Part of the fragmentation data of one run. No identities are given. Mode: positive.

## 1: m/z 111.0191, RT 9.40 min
mz: 89.0006, int: 835
mz: 97.0070, int: 895
mz: 98.0082, int: 716
mz: 98.0633, int: 716
mz: 100.8648, int: 716
mz: 106.0143, int: 746
mz: 108.9222, int: 209
mz: 109.0131, int: 850
mz: 111.0194, int: 999

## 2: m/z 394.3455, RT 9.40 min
mz: 126.0303, int: 24
mz: 149.0234, int: 34
mz: 158.9634, int: 32
mz: 195.9725, int: 20
mz: 210.1289, int: 34
mz: 216.8503, int: 12
mz: 226.9519, int: 49
mz: 250.1605, int: 23
mz: 250.1857, int: 27
mz: 251.1614, int: 25
mz: 251.2717, int: 14
mz: 252.1747, int: 40
mz: 274.0289, int: 28
mz: 275.1786, int: 17
mz: 282.2144, int: 31
mz: 286.9734, int: 14
mz: 308.9003, int: 45
mz: 322.2506, int: 102
mz: 323.2582, int: 38
mz: 327.0524, int: 17
mz: 336.2736, int: 45
mz: 337.2768, int: 21
mz: 346.8992, int: 19
mz: 355.2503, int: 30
mz: 388.7502, int: 21
mz: 392.0379, int: 27
mz: 392.3056, int: 24
mz: 394.3463, int: 999

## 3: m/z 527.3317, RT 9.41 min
mz: 105.0320, int: 210
mz: 137.1267, int: 148
mz: 158.9141, int: 155
mz: 158.9592, int: 187
mz: 159.9659, int: 163
mz: 185.8865, int: 210
mz: 190.8959, int: 187
mz: 191.0198, int: 167
mz: 226.9520, int: 280
mz: 249.0706, int: 155
mz: 271.0555, int: 148
mz: 285.0939, int: 229
mz: 293.2069, int: 210
mz: 294.9490, int: 276
mz: 333.2081, int: 159
mz: 335.2026, int: 260
mz: 355.1884, int: 194
mz: 355.2204, int: 218
mz: 383.3130, int: 260
mz: 386.8553, int: 163
mz: 388.8442, int: 187
mz: 405.2952, int: 311
mz: 485.3559, int: 233
mz: 489.2705, int: 175
mz: 509.3979, int: 190
mz: 524.4182, int: 190
mz: 524.6093, int: 159
mz: 527.3312, int: 999

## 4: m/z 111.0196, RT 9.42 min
mz: 88.0058, int: 463
mz: 89.0007, int: 820
mz: 97.0092, int: 999
mz: 100.0361, int: 368
mz: 102.0404, int: 379
mz: 106.0145, int: 168
mz: 109.0116, int: 662
mz: 109.1466, int: 231

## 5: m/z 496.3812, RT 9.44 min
mz: 104.0889, int: 169
mz: 109.0947, int: 204
mz: 158.9676, int: 334
mz: 162.9013, int: 196
mz: 190.8993, int: 239
mz: 206.9142, int: 252
mz: 226.9815, int: 165
mz: 284.8120, int: 200
mz: 285.8133, int: 217
mz: 286.8022, int: 161
mz: 302.8200, int: 196
mz: 327.0567, int: 169
mz: 330.8462, int: 178
mz: 331.1681, int: 265
mz: 345.1027, int: 243
mz: 349.2445, int: 239
mz: 353.9072, int: 230
mz: 380.8075, int: 169
mz: 390.7683, int: 217
mz: 420.9205, int: 165
mz: 427.7883, int: 161
mz: 442.0457, int: 178
mz: 462.2422, int: 230
mz: 491.9223, int: 174
mz: 493.3472, int: 369
mz: 494.3499, int: 261
mz: 494.4123, int: 187
mz: 496.3829, int: 999

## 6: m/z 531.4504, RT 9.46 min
mz: 90.9791, int: 573
mz: 97.0974, int: 500
mz: 109.1031, int: 434
mz: 129.0504, int: 565
mz: 150.0984, int: 573
mz: 165.0961, int: 516
mz: 185.0774, int: 311
mz: 195.0974, int: 319
mz: 207.1011, int: 999
mz: 217.0413, int: 377
mz: 226.8738, int: 393
mz: 226.9550, int: 360
mz: 296.8375, int: 336
mz: 304.0843, int: 426
mz: 324.8065, int: 410
mz: 328.2624, int: 360
mz: 386.3365, int: 336
mz: 399.8994, int: 287
mz: 420.7903, int: 303
mz: 432.3814, int: 270
mz: 463.7997, int: 270
mz: 465.1235, int: 303
mz: 468.3189, int: 385
mz: 473.3949, int: 540
mz: 477.2668, int: 434
mz: 517.3450, int: 540
mz: 529.3760, int: 426
mz: 529.7676, int: 352

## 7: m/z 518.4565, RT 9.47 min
mz: 139.0544, int: 488
mz: 140.0690, int: 275
mz: 164.0783, int: 488
mz: 180.8717, int: 401
mz: 184.8855, int: 425
mz: 188.1080, int: 283
mz: 188.9105, int: 354
mz: 190.9023, int: 378
mz: 200.8596, int: 362
mz: 207.1014, int: 401
mz: 216.9183, int: 409
mz: 290.8195, int: 511
mz: 309.8347, int: 409
mz: 324.2407, int: 417
mz: 327.2547, int: 385
mz: 349.2331, int: 511
mz: 349.8017, int: 385
mz: 353.2600, int: 401
mz: 389.8495, int: 330
mz: 401.9294, int: 385
mz: 402.7310, int: 307
mz: 467.2999, int: 330
mz: 471.0419, int: 472
mz: 472.3888, int: 315
mz: 473.3983, int: 346
mz: 503.3064, int: 299
mz: 515.3437, int: 362
mz: 518.4585, int: 999

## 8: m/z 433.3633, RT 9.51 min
mz: 90.9753, int: 597
mz: 153.9392, int: 244
mz: 182.8958, int: 352
mz: 184.8869, int: 388
mz: 190.8966, int: 352
mz: 198.8584, int: 374
mz: 246.9829, int: 410
mz: 252.8820, int: 295
mz: 264.0841, int: 216
mz: 271.0528, int: 525
mz: 285.6924, int: 525
mz: 320.8665, int: 424
mz: 332.8381, int: 237
mz: 351.4357, int: 251
mz: 353.1111, int: 101
mz: 388.8490, int: 201
mz: 394.7713, int: 316
mz: 419.7712, int: 345
mz: 430.2879, int: 295
mz: 431.2609, int: 237
mz: 433.3631, int: 999

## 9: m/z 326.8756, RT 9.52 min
mz: 90.9754, int: 939
mz: 132.9869, int: 299
mz: 158.9639, int: 615
mz: 181.1470, int: 359
mz: 195.0667, int: 384
mz: 207.0314, int: 538
mz: 213.1429, int: 222
mz: 220.8652, int: 307
mz: 227.1252, int: 452
mz: 235.8970, int: 299
mz: 238.8680, int: 94
mz: 240.8632, int: 341
mz: 242.0123, int: 196
mz: 243.8806, int: 410
mz: 245.8781, int: 563
mz: 256.8906, int: 538
mz: 261.8950, int: 376
mz: 263.8886, int: 563
mz: 279.9062, int: 999
mz: 281.2440, int: 452
mz: 282.8165, int: 273
mz: 282.9001, int: 367
mz: 283.0472, int: 341
mz: 286.3136, int: 401
mz: 302.9203, int: 444
mz: 309.2189, int: 341
mz: 325.2668, int: 367

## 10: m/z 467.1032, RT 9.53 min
mz: 96.9230, int: 130
mz: 132.9892, int: 96
mz: 149.0625, int: 123
mz: 165.0933, int: 86
mz: 169.0453, int: 98
mz: 191.9005, int: 125
mz: 206.8941, int: 84
mz: 209.0271, int: 88
mz: 223.0718, int: 111
mz: 232.0109, int: 98
mz: 284.8327, int: 115
mz: 286.8224, int: 96
mz: 301.0168, int: 100
mz: 332.8114, int: 119
mz: 352.7954, int: 113
mz: 359.6938, int: 136
mz: 360.7805, int: 82
mz: 361.0374, int: 167
mz: 362.0331, int: 132
mz: 370.2825, int: 88
mz: 370.4088, int: 115
mz: 381.7896, int: 125
mz: 401.8016, int: 90
mz: 408.8457, int: 130
mz: 432.0876, int: 90
mz: 448.1209, int: 90
mz: 449.1208, int: 184
mz: 467.1017, int: 999

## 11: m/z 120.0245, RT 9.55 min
mz: 88.0038, int: 568
mz: 100.2090, int: 52
mz: 108.5160, int: 999

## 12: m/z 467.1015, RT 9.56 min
mz: 80.9450, int: 34
mz: 107.9658, int: 40
mz: 173.1171, int: 32
mz: 181.0799, int: 34
mz: 182.9009, int: 34
mz: 190.9101, int: 34
mz: 205.0508, int: 40
mz: 225.0475, int: 38
mz: 252.8857, int: 36
mz: 287.9410, int: 34
mz: 298.8595, int: 36
mz: 301.0441, int: 31
mz: 352.8076, int: 44
mz: 359.0226, int: 32
mz: 363.0299, int: 38
mz: 370.8025, int: 35
mz: 384.7314, int: 38
mz: 389.7742, int: 41
mz: 399.7992, int: 40
mz: 424.7709, int: 38
mz: 426.9493, int: 36
mz: 432.1078, int: 38
mz: 436.8525, int: 41
mz: 447.1107, int: 37
mz: 448.1223, int: 30
mz: 449.1161, int: 32
mz: 465.1594, int: 45
mz: 467.1015, int: 999

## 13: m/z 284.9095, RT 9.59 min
mz: 103.0146, int: 631
mz: 118.9660, int: 500
mz: 126.9629, int: 776
mz: 143.9540, int: 552
mz: 158.9619, int: 855
mz: 192.8737, int: 579
mz: 202.8619, int: 447
mz: 203.1083, int: 763
mz: 210.8936, int: 947
mz: 215.8885, int: 421
mz: 216.9209, int: 552
mz: 218.9177, int: 802
mz: 230.8659, int: 736
mz: 235.9029, int: 657
mz: 238.8771, int: 329
mz: 239.9137, int: 657
mz: 245.8748, int: 828
mz: 251.9075, int: 776
mz: 253.9008, int: 394
mz: 260.8631, int: 526
mz: 261.8876, int: 947
mz: 262.2843, int: 867
mz: 263.8947, int: 631
mz: 276.0471, int: 999
mz: 279.8952, int: 815
mz: 279.9185, int: 618
mz: 279.9484, int: 381
mz: 283.1541, int: 526

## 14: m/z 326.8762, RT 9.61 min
mz: 80.9451, int: 121
mz: 90.9754, int: 333
mz: 116.9710, int: 221
mz: 158.9630, int: 999
mz: 162.9140, int: 233
mz: 184.8854, int: 179
mz: 190.9004, int: 412
mz: 193.0534, int: 175
mz: 193.8774, int: 150
mz: 193.9937, int: 162
mz: 196.2013, int: 154
mz: 199.1697, int: 262
mz: 211.8910, int: 171
mz: 217.8822, int: 158
mz: 220.8712, int: 146
mz: 222.0754, int: 154
mz: 243.8885, int: 196
mz: 250.1894, int: 225
mz: 260.0933, int: 287
mz: 261.8977, int: 362
mz: 279.9121, int: 200
mz: 280.9041, int: 196
mz: 281.9113, int: 150
mz: 282.9002, int: 142
mz: 285.8604, int: 121
mz: 311.2324, int: 166
mz: 325.2694, int: 166
mz: 325.3190, int: 154

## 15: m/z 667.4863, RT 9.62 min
mz: 98.9238, int: 573
mz: 109.1009, int: 763
mz: 173.1514, int: 999
mz: 214.1542, int: 561
mz: 226.9456, int: 483
mz: 239.1294, int: 528
mz: 242.8451, int: 595
mz: 299.2536, int: 494
mz: 320.1049, int: 573
mz: 346.7889, int: 685
mz: 368.7884, int: 573
mz: 377.2198, int: 483
mz: 393.2127, int: 898
mz: 430.9067, int: 640
mz: 434.4921, int: 483
mz: 437.7511, int: 517
mz: 455.7472, int: 584
mz: 485.3308, int: 573
mz: 500.7628, int: 685
mz: 502.7355, int: 539
mz: 504.6719, int: 539
mz: 550.7357, int: 640
mz: 588.8265, int: 584
mz: 618.7446, int: 741
mz: 658.9734, int: 550
mz: 665.0348, int: 584
mz: 665.8040, int: 674
mz: 667.4875, int: 898

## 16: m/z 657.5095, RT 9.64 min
mz: 182.8639, int: 462
mz: 190.8997, int: 365
mz: 191.9036, int: 403
mz: 194.0328, int: 403
mz: 208.9183, int: 350
mz: 216.9172, int: 529
mz: 229.1797, int: 410
mz: 239.2343, int: 432
mz: 261.9277, int: 403
mz: 286.1736, int: 410
mz: 309.2895, int: 380
mz: 309.3245, int: 358
mz: 310.7667, int: 388
mz: 318.8546, int: 380
mz: 319.2666, int: 358
mz: 321.2589, int: 358
mz: 341.2953, int: 403
mz: 352.8070, int: 440
mz: 354.8997, int: 470
mz: 416.1060, int: 492
mz: 489.7695, int: 328
mz: 527.3916, int: 358
mz: 590.7055, int: 358
mz: 642.4830, int: 350
mz: 655.4325, int: 954
mz: 655.5063, int: 336
mz: 655.9314, int: 380
mz: 657.4998, int: 999

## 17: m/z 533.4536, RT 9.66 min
mz: 80.9469, int: 57
mz: 90.9745, int: 63
mz: 151.0107, int: 56
mz: 158.9609, int: 69
mz: 169.9253, int: 80
mz: 197.0794, int: 50
mz: 215.7953, int: 57
mz: 226.9501, int: 130
mz: 240.9960, int: 59
mz: 282.2778, int: 66
mz: 291.9528, int: 72
mz: 298.8651, int: 72
mz: 304.7987, int: 65
mz: 317.9530, int: 55
mz: 367.2476, int: 52
mz: 367.9794, int: 56
mz: 385.8558, int: 61
mz: 447.7696, int: 54
mz: 465.1104, int: 50
mz: 483.6591, int: 84
mz: 489.8434, int: 50
mz: 512.8778, int: 67
mz: 516.5085, int: 56
mz: 530.8569, int: 66
mz: 531.2693, int: 65
mz: 531.3438, int: 53
mz: 531.4388, int: 68
mz: 533.4539, int: 999

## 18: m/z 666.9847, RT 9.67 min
mz: 80.9487, int: 658
mz: 97.0993, int: 632
mz: 103.0732, int: 809
mz: 111.0825, int: 645
mz: 149.1330, int: 873
mz: 154.0971, int: 645
mz: 168.0362, int: 607
mz: 188.1079, int: 923
mz: 205.1051, int: 619
mz: 206.8942, int: 658
mz: 212.0473, int: 721
mz: 243.1767, int: 708
mz: 257.2477, int: 885
mz: 261.2199, int: 797
mz: 262.2201, int: 645
mz: 273.9506, int: 911
mz: 284.8243, int: 708
mz: 310.2862, int: 594
mz: 311.2336, int: 632
mz: 370.1181, int: 822
mz: 374.4372, int: 835
mz: 398.2906, int: 911
mz: 452.7237, int: 670
mz: 452.7980, int: 696
mz: 493.3847, int: 835
mz: 649.9208, int: 746
mz: 657.9123, int: 911
mz: 666.9832, int: 999

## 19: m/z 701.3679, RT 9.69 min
mz: 90.9769, int: 151
mz: 106.9476, int: 170
mz: 140.9051, int: 136
mz: 250.8622, int: 95
mz: 252.0254, int: 141
mz: 265.0212, int: 162
mz: 268.9712, int: 118
mz: 278.2143, int: 159
mz: 281.9072, int: 95
mz: 285.8126, int: 113
mz: 365.9411, int: 136
mz: 370.7945, int: 98
mz: 372.1585, int: 95
mz: 384.7350, int: 110
mz: 504.7152, int: 116
mz: 507.7255, int: 95
mz: 521.6661, int: 95
mz: 526.6682, int: 113
mz: 533.4520, int: 999
mz: 534.4554, int: 385
mz: 534.6228, int: 139
mz: 535.4536, int: 100
mz: 555.4338, int: 113
mz: 559.5113, int: 100
mz: 581.3953, int: 136
mz: 632.6367, int: 105
mz: 699.0161, int: 105
mz: 701.3780, int: 118

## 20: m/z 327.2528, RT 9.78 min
mz: 109.1029, int: 76
mz: 110.1015, int: 70
mz: 116.9235, int: 55
mz: 127.1103, int: 585
mz: 128.1151, int: 262
mz: 129.1676, int: 25
mz: 243.8900, int: 59
mz: 252.0794, int: 31
mz: 261.8916, int: 70
mz: 280.9172, int: 58
mz: 284.9131, int: 100
mz: 327.2536, int: 999

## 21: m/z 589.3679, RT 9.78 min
mz: 89.0682, int: 161
mz: 90.9733, int: 107
mz: 257.1390, int: 107
mz: 259.9167, int: 30
mz: 282.3150, int: 128
mz: 308.1360, int: 18
mz: 327.2485, int: 305
mz: 328.2547, int: 100
mz: 330.3977, int: 91
mz: 330.9327, int: 30
mz: 349.2377, int: 155
mz: 355.2806, int: 174
mz: 356.2782, int: 180
mz: 356.3045, int: 110
mz: 365.8086, int: 79
mz: 375.1681, int: 137
mz: 377.2686, int: 131
mz: 377.4009, int: 79
mz: 378.2665, int: 137
mz: 467.9268, int: 61
mz: 521.3795, int: 999
mz: 521.8077, int: 76
mz: 522.3831, int: 463
mz: 522.5891, int: 43
mz: 523.3893, int: 131
mz: 525.6339, int: 61
mz: 587.4119, int: 250
mz: 589.3660, int: 140

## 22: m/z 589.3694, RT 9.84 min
mz: 90.9771, int: 117
mz: 101.0607, int: 112
mz: 184.8887, int: 176
mz: 204.9798, int: 72
mz: 216.9181, int: 77
mz: 218.9206, int: 96
mz: 252.8756, int: 85
mz: 284.8159, int: 66
mz: 285.8065, int: 66
mz: 301.1996, int: 93
mz: 302.8372, int: 90
mz: 327.2579, int: 128
mz: 349.2313, int: 82
mz: 350.8060, int: 69
mz: 352.7897, int: 69
mz: 355.2763, int: 180
mz: 356.2859, int: 99
mz: 377.2744, int: 125
mz: 429.3315, int: 96
mz: 456.8340, int: 69
mz: 483.0296, int: 109
mz: 521.3803, int: 999
mz: 522.3867, int: 170
mz: 523.3863, int: 87
mz: 524.3848, int: 72
mz: 555.4379, int: 123
mz: 562.3900, int: 74
mz: 587.4177, int: 151

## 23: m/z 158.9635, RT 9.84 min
mz: 90.9745, int: 999
mz: 115.9668, int: 262

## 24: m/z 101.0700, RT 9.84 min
mz: 101.0088, int: 254
mz: 101.0714, int: 999

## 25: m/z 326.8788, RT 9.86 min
mz: 90.9767, int: 692
mz: 98.9593, int: 359
mz: 120.9960, int: 327
mz: 128.9780, int: 288
mz: 129.0480, int: 301
mz: 158.9619, int: 999
mz: 160.1120, int: 38
mz: 185.0096, int: 346
mz: 200.8565, int: 166
mz: 210.8821, int: 455
mz: 238.8710, int: 320
mz: 243.8807, int: 269
mz: 249.8875, int: 230
mz: 253.9104, int: 461
mz: 256.0245, int: 301
mz: 261.8954, int: 211
mz: 279.9070, int: 263
mz: 280.8640, int: 429
mz: 280.9139, int: 365
mz: 281.9244, int: 250
mz: 283.8705, int: 327
mz: 286.3209, int: 269
mz: 304.9130, int: 288
mz: 325.2291, int: 320

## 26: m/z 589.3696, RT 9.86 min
mz: 104.0057, int: 413
mz: 131.0703, int: 390
mz: 196.8644, int: 285
mz: 216.9190, int: 579
mz: 226.9533, int: 376
mz: 252.8724, int: 330
mz: 283.8269, int: 360
mz: 286.8493, int: 293
mz: 296.8611, int: 270
mz: 320.8592, int: 263
mz: 327.2255, int: 338
mz: 344.1615, int: 248
mz: 352.8195, int: 338
mz: 355.2772, int: 376
mz: 365.9341, int: 285
mz: 377.2504, int: 323
mz: 405.0918, int: 533
mz: 420.8796, int: 503
mz: 429.0513, int: 308
mz: 487.3603, int: 270
mz: 521.3807, int: 999
mz: 521.8896, int: 353
mz: 522.3780, int: 992
mz: 534.4584, int: 293
mz: 555.4278, int: 293
mz: 586.4694, int: 323
mz: 587.4177, int: 781
mz: 587.5724, int: 285

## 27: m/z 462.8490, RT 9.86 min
mz: 90.9741, int: 433
mz: 127.1534, int: 641
mz: 140.0641, int: 358
mz: 158.9636, int: 999
mz: 185.0069, int: 408
mz: 188.1187, int: 150
mz: 226.9530, int: 982
mz: 244.8939, int: 500
mz: 250.8815, int: 341
mz: 256.9096, int: 450
mz: 283.2010, int: 308
mz: 290.0907, int: 300
mz: 295.0895, int: 341
mz: 296.8680, int: 191
mz: 297.8519, int: 100
mz: 306.9019, int: 500
mz: 326.9019, int: 117
mz: 352.8141, int: 749
mz: 387.8106, int: 200
mz: 397.1288, int: 241
mz: 417.8913, int: 316
mz: 430.0278, int: 50
mz: 430.1268, int: 375
mz: 446.1385, int: 458
mz: 452.8485, int: 191
mz: 460.7985, int: 283
mz: 461.1058, int: 158

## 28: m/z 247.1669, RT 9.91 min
mz: 80.9468, int: 324
mz: 98.0417, int: 396
mz: 123.9700, int: 369
mz: 124.0859, int: 999
mz: 148.0863, int: 558
mz: 164.9603, int: 648
mz: 174.0967, int: 522
mz: 177.9687, int: 423
mz: 184.8797, int: 252
mz: 189.1096, int: 342
mz: 190.9870, int: 414
mz: 201.8550, int: 171
mz: 204.9938, int: 450
mz: 219.1017, int: 324
mz: 230.1611, int: 387
mz: 247.1697, int: 324

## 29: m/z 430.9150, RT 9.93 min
mz: 90.9749, int: 190
mz: 104.0098, int: 145
mz: 133.0831, int: 190
mz: 158.9623, int: 909
mz: 161.0945, int: 55
mz: 175.1108, int: 124
mz: 212.9106, int: 138
mz: 226.9520, int: 999
mz: 227.9497, int: 165
mz: 228.9548, int: 183
mz: 229.7361, int: 93
mz: 249.9219, int: 190
mz: 257.1326, int: 110
mz: 259.3017, int: 69
mz: 320.8626, int: 148
mz: 362.9304, int: 369
mz: 363.9212, int: 138
mz: 366.1089, int: 148
mz: 407.0145, int: 141

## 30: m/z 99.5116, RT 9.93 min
mz: 97.0091, int: 716
mz: 99.5135, int: 999

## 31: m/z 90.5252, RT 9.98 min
mz: 76.0091, int: 118
mz: 78.9965, int: 185
mz: 79.0159, int: 476
mz: 80.9933, int: 85
mz: 87.0023, int: 89
mz: 87.1053, int: 49
mz: 88.0026, int: 170
mz: 88.0227, int: 999
mz: 89.0025, int: 89

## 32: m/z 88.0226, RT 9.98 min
mz: 74.9367, int: 500
mz: 76.9322, int: 450
mz: 76.9950, int: 255
mz: 77.9960, int: 274
mz: 79.0212, int: 999
mz: 79.9944, int: 480

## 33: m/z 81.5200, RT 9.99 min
mz: 79.0175, int: 999
mz: 79.5186, int: 317

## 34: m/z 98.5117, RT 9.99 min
mz: 77.9504, int: 35
mz: 78.0016, int: 41
mz: 78.9973, int: 41
mz: 79.0124, int: 38
mz: 79.9944, int: 34
mz: 87.0026, int: 999
mz: 88.0062, int: 124
mz: 88.0236, int: 117
mz: 90.9466, int: 38
mz: 95.0113, int: 39
mz: 96.0094, int: 234
mz: 97.0084, int: 137

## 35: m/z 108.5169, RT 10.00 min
mz: 77.9960, int: 127
mz: 85.9863, int: 149
mz: 86.0055, int: 177
mz: 87.0034, int: 911
mz: 89.0062, int: 119
mz: 89.9389, int: 149
mz: 90.9460, int: 601
mz: 95.0106, int: 279
mz: 96.0088, int: 270
mz: 98.0129, int: 999
mz: 99.0141, int: 185
mz: 100.0180, int: 174
mz: 100.0319, int: 132
mz: 104.9749, int: 155
mz: 105.0140, int: 188

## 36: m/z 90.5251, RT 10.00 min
mz: 77.9978, int: 133
mz: 78.9982, int: 160
mz: 79.0170, int: 433
mz: 79.0548, int: 96
mz: 81.9353, int: 94
mz: 87.0029, int: 429
mz: 87.9203, int: 157
mz: 88.0029, int: 168
mz: 88.0229, int: 999
mz: 89.0007, int: 151

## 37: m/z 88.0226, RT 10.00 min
mz: 74.9365, int: 141
mz: 77.9978, int: 448
mz: 79.0159, int: 480
mz: 86.0057, int: 999
mz: 88.0231, int: 487

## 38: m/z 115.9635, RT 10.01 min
mz: 92.0019, int: 490
mz: 103.0165, int: 659
mz: 108.9658, int: 264
mz: 113.9587, int: 434
mz: 114.0202, int: 698
mz: 115.9632, int: 999

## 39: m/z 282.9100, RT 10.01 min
mz: 188.8600, int: 178
mz: 188.8964, int: 209
mz: 190.8719, int: 999
mz: 191.8698, int: 197
mz: 196.1173, int: 174
mz: 200.8672, int: 304
mz: 201.8718, int: 171
mz: 202.8701, int: 200
mz: 206.8655, int: 200
mz: 208.8816, int: 469
mz: 209.8812, int: 339
mz: 210.9193, int: 209
mz: 213.8920, int: 380
mz: 218.8679, int: 250
mz: 225.8742, int: 171
mz: 226.8942, int: 638
mz: 231.9019, int: 434
mz: 232.9002, int: 206
mz: 236.8754, int: 638
mz: 241.8805, int: 964
mz: 254.8877, int: 184
mz: 259.8960, int: 530
mz: 260.8908, int: 403
mz: 261.8999, int: 222
mz: 264.8692, int: 181
mz: 264.9016, int: 197
mz: 268.8148, int: 235
mz: 277.9039, int: 219

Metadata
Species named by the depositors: Homo sapiens
MS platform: maXis
Preparation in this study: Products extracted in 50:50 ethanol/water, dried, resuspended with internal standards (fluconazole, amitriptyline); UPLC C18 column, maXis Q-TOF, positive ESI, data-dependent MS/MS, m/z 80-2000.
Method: UPLC-Q-TOF maXis positive mode
Material: personal beauty product
Title: Personal Beauty products used during T0 and T7-T9
